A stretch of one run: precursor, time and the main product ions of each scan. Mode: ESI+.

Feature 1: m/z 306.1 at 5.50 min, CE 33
119.1:4%|123.1:4%|147.1:3%|165.2:4%|179.2:7%|205.1:8%|215.1:15%|231.3:8%|233.2:23%|261.4:4%|271.3:51%|287.4:15%|288.6:24%|289.3:100%

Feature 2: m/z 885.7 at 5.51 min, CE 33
547.5:54%|548.5:15%|579.5:4%|607.4:100%|608.4:28%|857.8:16%|858.8:8%

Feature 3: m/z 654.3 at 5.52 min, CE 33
637.5:100%

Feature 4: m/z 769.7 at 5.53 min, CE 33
491.4:100%|492.4:19%|519.5:41%|520.6:10%

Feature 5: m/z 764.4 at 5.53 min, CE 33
307.3:4%|335.4:5%|475.5:3%|493.5:4%|567.6:17%|585.7:100%|729.6:6%

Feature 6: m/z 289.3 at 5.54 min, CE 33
133.1:4%|134.9:3%|161.1:5%|205.3:3%|215.2:7%|231.1:14%|245.3:7%|271.1:100%

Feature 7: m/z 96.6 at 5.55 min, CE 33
95.9:100%|96.9:24%

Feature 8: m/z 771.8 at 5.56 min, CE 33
491.4:100%|492.4:30%|493.4:6%|519.5:37%|520.4:13%

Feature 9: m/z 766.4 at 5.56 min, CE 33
335.3:5%|567.6:15%|568.8:7%|585.6:100%|586.6:38%|729.6:5%

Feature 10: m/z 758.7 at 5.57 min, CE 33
249.2:14%|265.0:13%|281.2:100%|282.2:17%|298.7:41%|341.2:16%|355.2:18%|358.9:10%|415.4:14%|429.1:30%|430.3:9%|481.5:35%|503.1:38%|519.6:51%

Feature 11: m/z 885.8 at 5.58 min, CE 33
547.5:51%|548.5:14%|575.4:4%|579.6:4%|607.4:100%|608.4:27%|857.8:15%|858.8:8%

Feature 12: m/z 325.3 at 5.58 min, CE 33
153.0:5%|158.1:4%|218.0:8%|241.0:12%|243.9:10%|268.5:9%|279.2:8%|287.1:9%|289.5:8%|292.3:5%|306.2:100%|307.4:40%|309.5:11%|310.7:9%

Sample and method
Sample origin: Nicotiana tabacum
Strain: White Burley
Material: leaf
Method: LC-MS positive ion mode, Thermo LTQ
Study: M-CMV infected Nicotiana tabacum
